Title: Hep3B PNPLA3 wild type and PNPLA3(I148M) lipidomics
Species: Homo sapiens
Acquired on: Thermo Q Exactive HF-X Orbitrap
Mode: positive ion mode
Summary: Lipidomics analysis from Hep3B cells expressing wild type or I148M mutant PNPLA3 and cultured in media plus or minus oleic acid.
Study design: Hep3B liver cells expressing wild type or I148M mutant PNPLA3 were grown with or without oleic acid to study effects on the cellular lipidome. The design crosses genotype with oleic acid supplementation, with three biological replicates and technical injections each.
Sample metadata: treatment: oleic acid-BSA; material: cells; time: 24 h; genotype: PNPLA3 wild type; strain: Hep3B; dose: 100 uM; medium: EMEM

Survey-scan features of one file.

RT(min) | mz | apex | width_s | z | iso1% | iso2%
12.88 | 794.102 | 2.8e6 | 19 | - | - | -
12.88 | 754.491 | 2.7e6 | 24 | - | - | -
12.88 | 1596.192 | 2.6e6 | 16 | 1 | 95 | -
12.88 | 751.544 | 2.1e6 | 11 | - | - | -
12.88 | 773.588 | 1.9e6 | 13 | - | - | -
12.88 | 744.919 | 1.3e6 | 6 | - | - | -
12.89 | 1881.904 | 2.5e6 | 4 | - | - | -
12.89 | 1868.890 | 1.7e6 | 8 | - | - | -
12.89 | 839.625 | 1.1e6 | 8 | - | - | -
12.91 | 1510.084 | 2.0e6 | 6 | 1 | 101 | -
12.91 | 739.641 | 1.8e6 | 6 | - | - | -
12.94 | 1541.122 | 1.6e6 | 11 | - | - | -
12.95 | 764.542 | 2.7e6 | 10 | - | - | -
12.95 | 832.582 | 1.2e6 | 5 | - | - | -
12.97 | 653.549 | 4.2e6 | 5 | 1 | 55 | -
12.97 | 754.617 | 1.5e6 | 14 | - | - | -
12.97 | 1535.094 | 1.4e6 | 9 | - | - | -
12.97 | 1001.906 | 1.1e6 | 10 | - | - | -
12.98 | 1897.380 | 1.1e6 | 5 | - | - | -
12.99 | 1562.116 | 7.2e6 | 11 | 1 | 111 | 53
12.99 | 1005.855 | 2.1e6 | 12 | 1 | 78 | -
12.99 | 1929.401 | 1.7e6 | 6 | - | - | -
13.01 | 579.535 | 4.0e6 | 8 | 1 | 37 | -
13.01 | 1578.145 | 3.1e6 | 8 | 1 | 102 | -
13.01 | 768.402 | 1.8e6 | 5 | - | - | -
13.01 | 1503.120 | 1.8e6 | 9 | - | - | -
13.01 | 768.421 | 1.3e6 | 7 | - | - | -
13.02 | 762.367 | 5.9e6 | 9 | - | - | -
13.02 | 774.815 | 5.7e6 | 9 | - | - | -
13.02 | 1557.158 | 3.1e6 | 11 | - | - | -
13.02 | 763.358 | 2.9e6 | 6 | - | - | -
13.02 | 775.832 | 2.9e6 | 6 | - | - | -
13.02 | 1919.880 | 1.8e6 | 8 | 2 | 165 | -
13.02 | 1908.372 | 1.7e6 | 4 | 1 | 100 | -
13.02 | 768.958 | 1.4e6 | 5 | - | - | -
13.02 | 1908.879 | 1.3e6 | 6 | 2 | 126 | -
13.04 | 1558.095 | 5.9e6 | 7 | 1 | 117 | 56
13.04 | 1589.135 | 9.9e5 | 8 | - | - | -
13.05 | 963.905 | 4.8e6 | 11 | 1 | 78 | -
13.05 | 1931.380 | 1.7e6 | 7 | 2 | 139 | -
13.05 | 908.621 | 1.5e6 | 7 | - | - | -
13.07 | 820.583 | 6.5e6 | 8 | 1 | 64 | 20
13.07 | 806.506 | 1.8e6 | 9 | - | - | -
13.08 | 534.524 | 1.5e6 | 6 | - | - | -
13.08 | 934.637 | 1.1e6 | 4 | - | - | -
13.08 | 737.579 | 1.0e6 | 18 | - | - | -
13.08 | 1585.120 | 9.0e5 | 6 | - | - | -
13.09 | 1486.084 | 2.6e6 | 7 | 1 | 104 | -
13.09 | 1502.112 | 1.2e6 | 7 | - | - | -
13.09 | 732.611 | 9.9e5 | 25 | - | - | -
13.09 | 755.480 | 8.3e5 | 6 | - | - | -
13.11 | 540.535 | 1.6e6 | 5 | - | - | -
13.11 | 578.522 | 1.2e6 | 11 | - | - | -
13.11 | 1550.118 | 1.2e6 | 8 | 1 | 70 | -
13.11 | 767.770 | 8.5e5 | 21 | - | - | -
13.11 | 740.519 | 7.6e5 | 12 | - | - | -
13.11 | 754.528 | 6.5e5 | 7 | - | - | -
13.11 | 721.547 | 6.1e5 | 7 | - | - | -
13.12 | 760.503 | 2.6e6 | 18 | 1 | 50 | -
13.12 | 1577.142 | 1.4e6 | 9 | - | - | -
13.12 | 828.573 | 1.2e6 | 11 | - | - | -
13.12 | 786.202 | 8.1e5 | 7 | - | - | -
13.12 | 762.549 | 7.6e5 | 4 | - | - | -
13.12 | 1604.159 | 7.6e5 | 5 | - | - | -
13.14 | 658.540 | 4.8e6 | 10 | 1 | 37 | -
13.14 | 777.563 | 2.9e6 | 10 | 1 | 37 | -
13.14 | 787.518 | 1.8e6 | 22 | - | - | -
13.14 | 690.514 | 9.8e5 | 6 | - | - | -
13.14 | 783.636 | 7.7e5 | 15 | - | - | -
13.14 | 1566.138 | 7.0e5 | 4 | - | - | -
13.15 | 866.589 | 2.7e6 | 11 | 1 | 47 | -
13.15 | 339.289 | 2.3e6 | 10 | 1 | 25 | -
13.15 | 799.545 | 1.6e6 | 10 | 1 | 59 | -
13.15 | 751.594 | 9.8e5 | 15 | - | - | -
13.15 | 1542.144 | 9.7e5 | 9 | 1 | 74 | -
13.15 | 858.597 | 8.3e5 | 13 | - | - | -
13.15 | 748.626 | 7.1e5 | 4 | - | - | -
13.15 | 538.538 | 7.0e5 | 6 | - | - | -
13.15 | 1534.181 | 6.1e5 | 7 | - | - | -
13.15 | 760.203 | 5.7e5 | 5 | - | - | -
13.17 | 832.582 | 2.7e6 | 12 | 1 | 45 | -
13.17 | 817.579 | 2.5e6 | 17 | 1 | 35 | -
13.17 | 705.485 | 1.7e6 | 7 | - | - | -
13.17 | 667.529 | 1.7e6 | 10 | 1 | 39 | -
13.17 | 786.710 | 1.4e6 | 20 | - | - | -
13.17 | 787.672 | 1.3e6 | 17 | - | - | -
13.17 | 1449.088 | 1.2e6 | 5 | 1 | 63 | -
13.17 | 1475.103 | 1.1e6 | 7 | 1 | 94 | -
13.17 | 1552.130 | 1.0e6 | 15 | - | - | -
13.17 | 1576.136 | 8.7e5 | 11 | - | - | -
13.18 | 689.512 | 2.1e6 | 8 | - | - | -
13.18 | 707.541 | 1.1e6 | 33 | - | - | -
13.18 | 1568.157 | 6.6e5 | 14 | - | - | -
13.20 | 786.532 | 2.5e6 | 20 | - | - | -
13.20 | 1522.168 | 8.1e5 | 16 | - | - | -
13.21 | 816.576 | 5.2e6 | 17 | - | - | -
13.21 | 850.560 | 8.0e5 | 11 | - | - | -
13.21 | 786.467 | 7.2e5 | 8 | - | - | -
13.21 | 782.606 | 7.1e5 | 10 | - | - | -
13.21 | 798.092 | 6.9e5 | 15 | - | - | -
13.23 | 1515.115 | 7.6e5 | 11 | - | - | -
13.24 | 1504.130 | 3.1e6 | 7 | 1 | 70 | 40
13.24 | 787.535 | 1.3e6 | 21 | - | - | -
13.24 | 1535.100 | 1.0e6 | 5 | - | - | -
13.24 | 1357.833 | 5.8e5 | 5 | - | - | -
13.25 | 824.556 | 2.9e6 | 22 | - | - | -
13.25 | 550.629 | 1.4e6 | 13 | 1 | 58 | -
13.25 | 1335.851 | 1.0e6 | 6 | - | - | -
13.25 | 775.561 | 6.6e5 | 6 | - | - | -
13.27 | 766.535 | 5.6e6 | 10 | 1 | 52 | -
13.27 | 1488.100 | 3.1e6 | 6 | 1 | 106 | 42
13.27 | 1532.153 | 2.0e6 | 11 | 1 | 43 | -
13.27 | 810.653 | 1.5e6 | 12 | 1 | 32 | -
13.27 | 282.279 | 1.4e6 | 9 | - | - | -
13.27 | 831.640 | 1.1e6 | 17 | 1 | 44 | -
13.27 | 753.551 | 9.6e5 | 6 | - | - | -
13.27 | 1553.129 | 8.2e5 | 10 | - | - | -
13.27 | 788.521 | 7.5e5 | 7 | - | - | -
13.27 | 1352.880 | 5.9e5 | 8 | - | - | -
13.28 | 566.550 | 2.0e6 | 8 | 1 | 40 | -
13.28 | 760.647 | 1.7e6 | 11 | - | - | -
13.28 | 1148.766 | 9.7e5 | 9 | 1 | 64 | -
13.28 | 1518.145 | 8.7e5 | 16 | 1 | 102 | -
13.28 | 1001.905 | 6.9e5 | 9 | - | - | -
13.28 | 752.559 | 6.4e5 | 11 | - | - | -
13.28 | 738.650 | 6.0e5 | 10 | - | - | -
13.30 | 825.559 | 1.5e6 | 22 | - | - | -
13.30 | 1482.903 | 1.3e6 | 6 | 1 | 105 | -
13.31 | 796.076 | 5.8e5 | 11 | - | - | -
13.33 | 809.650 | 3.6e6 | 15 | - | - | -
13.33 | 830.638 | 1.6e6 | 21 | - | - | -
13.33 | 876.570 | 7.9e5 | 19 | - | - | -
13.33 | 785.085 | 5.8e5 | 14 | - | - | -
13.33 | 815.561 | 5.6e5 | 11 | - | - | -
13.34 | 703.574 | 1.2e6 | 49 | - | - | -
13.34 | 713.656 | 7.4e5 | 13 | - | - | -
13.34 | 934.636 | 7.4e5 | 7 | 1 | 62 | -
13.36 | 818.606 | 3.6e6 | 15 | 1 | 57 | 22
13.36 | 771.634 | 1.4e6 | 13 | - | - | -
13.36 | 779.564 | 1.4e6 | 10 | - | - | -
13.36 | 840.576 | 1.3e6 | 15 | - | - | -
13.36 | 802.576 | 6.6e5 | 8 | 1 | 81 | -
13.36 | 842.588 | 6.5e5 | 16 | - | - | -
13.36 | 341.305 | 5.9e5 | 15 | - | - | -
13.37 | 891.595 | 4.9e6 | 7 | 1 | 59 | 19
13.37 | 913.577 | 1.6e6 | 7 | 1 | 55 | -
13.37 | 804.621 | 1.1e6 | 23 | 1 | 61 | -
13.40 | 1279.824 | 3.3e6 | 6 | 1 | 53 | 33
13.40 | 835.602 | 2.7e6 | 33 | - | - | -
13.40 | 798.541 | 2.4e6 | 23 | - | - | -
13.40 | 745.657 | 1.6e6 | 16 | - | - | -
13.40 | 1027.912 | 1.3e6 | 8 | - | - | -
13.40 | 799.601 | 9.4e5 | 26 | - | - | -
13.40 | 826.560 | 7.0e5 | 20 | - | - | -
13.40 | 944.557 | 6.0e5 | 10 | - | - | -
13.42 | 759.636 | 1.6e6 | 14 | - | - | -
13.42 | 772.641 | 8.4e5 | 15 | - | - | -
13.43 | 1323.041 | 8.1e5 | 6 | 1 | 74 | -
13.45 | 834.598 | 5.4e6 | 27 | - | - | -
13.45 | 1106.755 | 2.2e6 | 7 | 1 | 68 | 26
13.45 | 1349.058 | 1.2e6 | 10 | 1 | 88 | 57
13.45 | 829.678 | 1.1e6 | 13 | 1 | 68 | -
13.45 | 1028.917 | 6.4e5 | 16 | - | - | -
13.45 | 767.602 | 6.3e5 | 12 | - | - | -
13.46 | 1103.939 | 2.0e6 | 5 | 1 | 66 | 25
13.46 | 848.617 | 7.7e5 | 14 | - | - | -
13.46 | 707.499 | 6.8e5 | 7 | - | - | -
13.47 | 563.464 | 7.0e6 | 5 | 1 | 33 | -
13.47 | 1129.955 | 5.9e6 | 6 | 1 | 70 | 29
13.47 | 558.509 | 3.2e6 | 5 | 1 | 39 | -
13.47 | 579.438 | 2.1e6 | 6 | 1 | 34 | -
13.47 | 523.472 | 1.7e6 | 6 | 1 | 33 | -
13.47 | 1309.835 | 9.7e5 | 6 | 1 | 79 | -
13.47 | 1375.073 | 8.8e5 | 14 | 1 | 92 | -
13.49 | 806.568 | 3.4e6 | 8 | 1 | 51 | -
13.49 | 1326.861 | 6.7e5 | 6 | 1 | 40 | -
13.50 | 571.461 | 7.8e5 | 71 | - | - | -
13.52 | 285.242 | 5.2e6 | 8 | 1 | 23 | -
13.52 | 986.713 | 7.9e5 | 6 | - | - | -
13.52 | 657.469 | 6.1e5 | 12 | - | - | -
13.54 | 605.454 | 7.5e6 | 9 | 1 | 40 | 12
13.54 | 549.487 | 7.3e6 | 8 | 1 | 42 | 10
13.54 | 706.538 | 2.4e6 | 49 | - | - | -
13.54 | 672.525 | 1.1e6 | 38 | - | - | -
13.54 | 1097.766 | 8.9e5 | 8 | 1 | 58 | -
13.54 | 1171.945 | 8.6e5 | 6 | 1 | 97 | 49
13.54 | 850.631 | 8.1e5 | 31 | - | - | -
13.54 | 567.497 | 7.7e5 | 9 | - | - | -
13.54 | 1102.721 | 5.8e5 | 5 | 1 | 61 | -
13.55 | 688.550 | 2.1e6 | 6 | 1 | 51 | -
13.55 | 1151.015 | 1.5e6 | 6 | 1 | 83 | 39
13.56 | 1080.740 | 3.7e6 | 8 | 1 | 62 | 26
13.56 | 1205.986 | 1.1e6 | 6 | 1 | 88 | -
13.58 | 639.495 | 6.6e6 | 6 | 1 | 45 | 9
13.58 | 862.631 | 3.4e6 | 17 | - | - | -
13.58 | 876.801 | 1.0e6 | 5 | - | - | -
13.58 | 818.568 | 5.6e5 | 20 | - | - | -
13.58 | 1401.090 | 5.6e5 | 14 | - | - | -
13.59 | 820.584 | 7.0e6 | 7 | 1 | 55 | -
13.59 | 1232.002 | 2.0e6 | 7 | 1 | 77 | 36
13.59 | 655.469 | 1.7e6 | 8 | 1 | 49 | -
13.59 | 361.273 | 1.6e6 | 7 | 1 | 38 | -
13.59 | 780.552 | 1.4e6 | 15 | 1 | 48 | -
13.59 | 934.636 | 9.5e5 | 7 | - | - | -
13.59 | 287.237 | 7.6e5 | 7 | - | - | -
13.59 | 1253.808 | 6.9e5 | 5 | - | - | -
13.59 | 662.534 | 6.4e5 | 6 | - | - | -
13.59 | 799.659 | 5.6e5 | 20 | - | - | -
13.61 | 643.529 | 4.7e6 | 8 | 1 | 50 | 13
13.61 | 861.617 | 6.3e5 | 23 | - | - | -
13.63 | 681.485 | 6.2e6 | 9 | 1 | 48 | 21
13.63 | 797.653 | 3.9e6 | 21 | - | - | -
13.63 | 703.545 | 1.9e6 | 12 | 1 | 26 | -
13.63 | 655.565 | 7.2e5 | 5 | - | - | -
13.64 | 1258.018 | 2.2e6 | 8 | 1 | 104 | 56
13.64 | 1528.131 | 6.0e5 | 8 | 1 | 93 | -
13.66 | 902.817 | 2.8e6 | 3 | 1 | 63 | -
13.66 | 524.540 | 2.0e6 | 7 | 1 | 50 | -
13.66 | 653.549 | 1.2e6 | 8 | 1 | 50 | -
13.66 | 1502.118 | 9.6e5 | 6 | 1 | 148 | 46
13.66 | 617.550 | 9.6e5 | 11 | 1 | 55 | -
13.66 | 1389.088 | 7.7e5 | 15 | 1 | 84 | -
13.66 | 1570.175 | 7.6e5 | 11 | 1 | 93 | 63
13.66 | 625.519 | 6.7e5 | 9 | - | - | -
13.66 | 755.539 | 6.6e5 | 16 | - | - | -
13.66 | 1518.147 | 6.1e5 | 14 | 1 | 101 | -
13.66 | 1506.145 | 5.8e5 | 8 | - | - | -
13.67 | 629.550 | 7.5e6 | 8 | 1 | 48 | -
13.67 | 702.542 | 5.8e6 | 10 | - | - | -
13.67 | 1132.771 | 4.1e6 | 6 | 1 | 66 | 22
13.67 | 591.534 | 2.8e6 | 10 | 1 | 49 | 11
13.67 | 1540.132 | 1.9e6 | 6 | 1 | 87 | 56
13.67 | 1544.161 | 1.5e6 | 7 | 1 | 70 | -
13.67 | 537.535 | 1.4e6 | 84 | - | - | -
13.67 | 1530.146 | 1.2e6 | 9 | - | - | -
13.67 | 1363.074 | 8.7e5 | 15 | 1 | 102 | 54
13.67 | 780.942 | 8.6e5 | 9 | - | - | -
13.67 | 768.334 | 8.2e5 | 9 | - | - | -
13.67 | 1566.144 | 7.6e5 | 8 | - | - | -
13.67 | 764.354 | 7.4e5 | 5 | - | - | -
13.67 | 808.520 | 5.8e5 | 7 | - | - | -
13.68 | 792.550 | 5.0e6 | 10 | 1 | 49 | -
13.68 | 798.655 | 1.9e6 | 22 | - | - | -
13.68 | 214.462 | 1.1e6 | 7 | - | - | -
13.68 | 1149.797 | 9.3e5 | 7 | 1 | 80 | -
13.68 | 776.859 | 7.7e5 | 5 | - | - | -
13.70 | 770.602 | 3.1e6 | 15 | - | - | -
13.70 | 1156.974 | 2.5e6 | 5 | - | - | -
13.70 | 754.535 | 1.4e6 | 13 | - | - | -
13.70 | 1197.961 | 6.6e5 | 11 | - | - | -
13.72 | 313.273 | 5.8e6 | 14 | 1 | 18 | -
13.72 | 728.559 | 2.9e6 | 10 | 1 | 39 | -
13.72 | 664.457 | 1.4e6 | 66 | 1 | 31 | -
13.72 | 860.614 | 1.2e6 | 19 | - | - | -
13.72 | 1177.031 | 1.2e6 | 13 | 1 | 85 | 45
13.72 | 387.289 | 1.2e6 | 7 | 1 | 30 | -
13.72 | 774.666 | 8.8e5 | 17 | - | - | -
13.72 | 804.574 | 8.0e5 | 9 | 1 | 53 | -
13.73 | 1181.986 | 6.8e6 | 13 | 1 | 86 | 34
13.73 | 691.527 | 6.5e6 | 7 | 1 | 56 | 11
13.73 | 707.500 | 2.3e6 | 7 | 1 | 53 | -
13.75 | 669.545 | 3.3e6 | 7 | 1 | 37 | -
13.75 | 1284.035 | 9.6e5 | 5 | 1 | 82 | -
13.75 | 868.606 | 7.7e5 | 19 | 1 | 53 | -
13.75 | 723.510 | 7.1e5 | 53 | - | - | -
13.75 | 677.466 | 5.7e5 | 15 | - | - | -
13.77 | 1203.047 | 2.7e6 | 5 | 1 | 85 | 35
13.77 | 593.513 | 1.8e6 | 7 | 1 | 47 | -
13.79 | 1263.830 | 2.6e6 | 6 | 1 | 60 | 23
13.79 | 1223.977 | 1.4e6 | 6 | 1 | 75 | 39
13.79 | 712.587 | 1.1e6 | 5 | 1 | 51 | -
13.79 | 1323.850 | 5.7e5 | 4 | 1 | 60 | -
13.80 | 822.597 | 4.9e6 | 13 | 1 | 59 | -
13.80 | 663.453 | 2.8e6 | 63 | - | - | -
13.80 | 680.480 | 1.3e6 | 38 | - | - | -
13.80 | 688.521 | 8.9e5 | 78 | - | - | -
13.82 | 774.534 | 1.0e6 | 13 | - | - | -
13.82 | 438.379 | 7.6e5 | 44 | - | - | -
13.83 | 864.647 | 7.6e6 | 59 | 1 | 59 | 21
13.83 | 847.690 | 9.9e5 | 10 | 1 | 43 | -
13.83 | 719.650 | 6.3e5 | 60 | - | - | -
13.85 | 794.605 | 5.3e6 | 17 | 1 | 53 | -
13.85 | 771.636 | 2.1e6 | 17 | 1 | 41 | -
13.87 | 820.622 | 3.5e6 | 28 | - | - | -
13.87 | 824.614 | 2.2e6 | 21 | 1 | 62 | -
13.87 | 970.719 | 1.6e6 | 8 | 1 | 64 | 21
13.87 | 890.637 | 1.1e6 | 9 | 1 | 64 | -
13.87 | 918.687 | 5.8e5 | 9 | - | - | -
13.88 | 718.645 | 1.2e6 | 60 | - | - | -
13.88 | 842.591 | 9.2e5 | 14 | - | - | -
13.88 | 641.548 | 6.4e5 | 7 | - | - | -
13.89 | 1106.756 | 2.8e6 | 8 | 1 | 71 | 24
13.89 | 902.817 | 1.8e6 | 4 | - | - | -
13.89 | 876.801 | 1.1e6 | 4 | - | - | -
13.89 | 684.611 | 9.7e5 | 87 | - | - | -
13.89 | 1123.783 | 7.3e5 | 7 | 1 | 60 | -
13.89 | 1128.738 | 7.2e5 | 6 | 1 | 50 | -
13.89 | 804.547 | 7.0e5 | 5 | - | - | -
13.91 | 1181.039 | 3.2e6 | 7 | 1 | 76 | 29
13.91 | 610.586 | 2.8e6 | 7 | 1 | 39 | 12
13.91 | 778.574 | 2.5e6 | 8 | 1 | 60 | -
13.91 | 821.625 | 2.1e6 | 28 | - | - | -
13.91 | 604.506 | 1.2e6 | 7 | 1 | 58 | -
13.91 | 264.268 | 1.2e6 | 7 | - | - | -
13.91 | 530.529 | 1.0e6 | 6 | 1 | 37 | -
13.91 | 1154.076 | 8.2e5 | 5 | 1 | 74 | -
13.91 | 468.389 | 6.8e5 | 51 | - | - | -
13.92 | 1207.054 | 2.3e6 | 6 | 1 | 79 | 27
13.92 | 843.595 | 6.1e5 | 13 | - | - | -
13.94 | 1234.018 | 3.4e6 | 6 | 1 | 80 | 38
13.96 | 717.613 | 6.0e5 | 37 | - | - | -
13.97 | 339.289 | 5.3e6 | 7 | 1 | 28 | -
13.97 | 601.519 | 5.0e6 | 7 | 1 | 50 | -
13.97 | 619.530 | 2.6e6 | 5 | 1 | 44 | -
13.97 | 683.608 | 2.1e6 | 60 | - | - | -
13.97 | 700.607 | 7.6e5 | 25 | - | - | -
13.99 | 337.273 | 5.7e6 | 8 | 1 | 25 | -
13.99 | 1260.034 | 4.7e6 | 7 | 1 | 83 | 38
13.99 | 682.653 | 3.1e6 | 62 | 1 | 30 | -
13.99 | 274.274 | 2.6e6 | 34 | 1 | 19 | -
13.99 | 665.655 | 2.1e6 | 61 | - | - | -
13.99 | 614.483 | 2.0e6 | 82 | - | - | -
13.99 | 665.598 | 1.8e6 | 62 | - | - | -
13.99 | 687.631 | 1.3e6 | 67 | - | - | -
13.99 | 496.420 | 1.1e6 | 63 | - | - | -
13.99 | 668.617 | 1.0e6 | 73 | 1 | 33 | -
13.99 | 313.321 | 8.4e5 | 59 | 1 | 27 | -
14.00 | 663.566 | 8.9e5 | 8 | 1 | 40 | -
14.00 | 603.496 | 5.8e5 | 10 | - | - | -
14.02 | 1237.815 | 2.0e6 | 6 | 1 | 64 | 34
14.02 | 1011.906 | 1.1e6 | 18 | 1 | 70 | -
14.03 | 707.605 | 1.5e6 | 29 | - | - | -
14.05 | 723.602 | 3.3e6 | 27 | 1 | 53 | -
14.05 | 748.613 | 2.7e6 | 24 | 1 | 14 | -
14.05 | 1027.912 | 1.2e6 | 22 | 1 | 81 | -
14.05 | 352.246 | 6.7e5 | 27 | 1 | 28 | -
14.06 | 745.656 | 3.5e6 | 19 | 1 | 39 | 11
14.06 | 902.817 | 2.5e6 | 4 | 1 | 72 | -
14.06 | 729.661 | 1.9e6 | 18 | 1 | 41 | -
14.06 | 876.801 | 1.7e6 | 5 | 1 | 71 | -
14.06 | 1005.856 | 1.2e6 | 29 | 1 | 73 | -
14.06 | 725.688 | 6.8e5 | 18 | 1 | 56 | -
14.08 | 944.703 | 8.6e5 | 6 | 1 | 60 | -
14.08 | 271.151 | 7.8e5 | 25 | - | - | -
14.08 | 708.609 | 7.6e5 | 19 | - | - | -
14.09 | 658.624 | 8.6e5 | 9 | 1 | 38 | -
14.09 | 716.552 | 7.0e5 | 73 | - | - | -
14.09 | 290.269 | 5.8e5 | 42 | - | - | -
14.09 | 452.394 | 5.7e5 | 64 | - | - | -
14.11 | 641.598 | 1.2e6 | 8 | 1 | 52 | -
14.11 | 665.512 | 1.0e6 | 7 | 1 | 58 | -
14.11 | 666.601 | 9.8e5 | 53 | - | - | -
14.13 | 818.566 | 2.1e6 | 7 | 1 | 49 | 13
14.13 | 655.566 | 1.1e6 | 8 | 1 | 57 | -
14.13 | 600.572 | 1.0e6 | 6 | 1 | 36 | -
14.13 | 618.582 | 8.1e5 | 6 | 1 | 51 | -
14.13 | 658.595 | 7.3e5 | 59 | 1 | 61 | -
14.14 | 691.527 | 2.8e6 | 9 | 1 | 49 | 16
14.14 | 826.631 | 2.0e6 | 27 | 1 | 47 | -
14.14 | 902.817 | 1.3e6 | 4 | - | - | -
14.14 | 640.563 | 1.2e6 | 6 | 1 | 42 | -
14.16 | 846.600 | 7.5e6 | 7 | 1 | 53 | -
14.16 | 772.621 | 3.2e6 | 16 | 1 | 47 | -
14.16 | 717.543 | 2.3e6 | 5 | - | - | -
14.16 | 707.498 | 1.4e6 | 11 | 1 | 53 | -
14.16 | 860.614 | 1.2e6 | 12 | 1 | 65 | -
14.16 | 733.517 | 1.1e6 | 5 | 1 | 44 | -
14.16 | 369.351 | 1.1e6 | 11 | 1 | 27 | -
14.16 | 704.630 | 6.8e5 | 39 | - | - | -
14.16 | 742.572 | 5.9e5 | 18 | - | - | -
14.17 | 792.551 | 4.2e6 | 7 | 1 | 47 | -
14.17 | 629.550 | 3.7e6 | 6 | 1 | 53 | -
14.17 | 686.573 | 3.3e6 | 8 | 1 | 42 | 15
14.17 | 712.587 | 3.0e6 | 6 | 1 | 51 | 14
14.17 | 768.588 | 1.9e6 | 19 | 1 | 42 | -
14.17 | 633.581 | 1.7e6 | 6 | 1 | 52 | -
14.17 | 910.636 | 1.6e6 | 6 | 1 | 57 | 26
14.17 | 1540.131 | 8.0e5 | 6 | 1 | 110 | 80
14.17 | 868.200 | 7.7e5 | 7 | 1 | 48 | -
14.17 | 814.531 | 7.4e5 | 5 | - | - | -
14.17 | 866.202 | 6.0e5 | 9 | 1 | 70 | -
14.19 | 888.647 | 2.9e6 | 11 | 1 | 52 | -
14.19 | 1120.771 | 1.6e6 | 7 | 1 | 69 | 28
14.19 | 1353.863 | 1.2e6 | 6 | 1 | 80 | 31
14.22 | 636.603 | 6.3e5 | 5 | - | - | -
14.23 | 807.634 | 4.6e6 | 10 | 1 | 57 | 12
14.23 | 614.548 | 3.7e6 | 7 | 1 | 42 | -
14.23 | 1429.120 | 8.3e5 | 7 | 1 | 70 | 60
14.23 | 732.590 | 6.9e5 | 16 | - | - | -
14.25 | 796.621 | 6.1e6 | 13 | 1 | 46 | 14
14.25 | 592.566 | 5.1e6 | 7 | 1 | 40 | -
14.25 | 574.555 | 4.8e6 | 6 | 1 | 43 | -
14.25 | 822.637 | 2.5e6 | 11 | 1 | 41 | -
14.25 | 890.662 | 2.2e6 | 14 | 1 | 57 | 23
14.25 | 1558.176 | 8.3e5 | 7 | 1 | 95 | -
14.25 | 946.573 | 7.4e5 | 5 | - | - | -
14.26 | 781.620 | 4.6e6 | 9 | - | - | -
14.26 | 848.612 | 1.9e6 | 13 | - | - | -
14.26 | 862.629 | 1.4e6 | 13 | - | - | -
14.26 | 782.655 | 6.2e5 | 6 | - | - | -
